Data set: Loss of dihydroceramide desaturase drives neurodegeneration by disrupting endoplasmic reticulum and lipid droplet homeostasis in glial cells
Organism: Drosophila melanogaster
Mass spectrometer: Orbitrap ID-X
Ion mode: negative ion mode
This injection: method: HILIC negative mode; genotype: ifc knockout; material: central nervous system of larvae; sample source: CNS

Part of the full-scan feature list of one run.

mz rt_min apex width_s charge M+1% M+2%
133.014 3.69 2.0e3 33 - - -
91.021 3.72 2.6e4 13 - - -
123.902 3.72 1.1e4 101 - - -
96.958 3.72 8.0e3 20 - - -
68.013 3.72 7.8e3 42 - - -
102.020 3.72 7.7e3 50 - - -
148.040 3.72 6.7e3 9 - - -
125.036 3.72 5.2e3 13 - - -
118.041 3.72 4.6e3 7 - - -
143.071 3.72 4.1e3 11 - - -
111.056 3.72 3.2e3 17 - - -
119.035 3.72 2.9e3 28 - - -
97.959 3.72 2.5e3 52 - - -
105.045 3.72 2.4e3 13 - - -
134.047 3.75 8.1e3 26 - - -
283.258 3.75 7.6e3 16 - - -
125.900 3.75 5.8e3 11 - - -
137.940 3.75 5.6e3 15 - - -
116.071 3.75 5.4e3 15 - - -
73.029 3.75 4.7e3 39 - - -
88.003 3.75 4.3e3 9 - - -
143.108 3.75 4.2e3 18 - - -
135.045 3.75 3.6e3 33 - - -
154.087 3.75 3.0e3 41 - - -
160.051 3.75 2.6e3 54 - - -
150.056 3.75 2.6e3 20 - - -
104.025 3.75 2.1e3 37 - - -
130.931 3.79 2.0e4 93 - - -
93.001 3.79 1.5e4 13 - - -
255.229 3.79 1.4e4 11 - - -
91.029 3.79 1.2e4 11 - - -
85.029 3.79 1.0e4 78 - - -
132.929 3.79 9.6e3 41 - - -
99.009 3.79 8.0e3 16 - - -
194.927 3.79 7.6e3 26 - - -
87.045 3.79 6.6e3 29 - - -
114.935 3.79 6.5e3 52 - - -
154.026 3.79 5.9e3 15 - - -
132.020 3.79 5.8e3 13 - - -
130.085 3.79 5.5e3 7 - - -
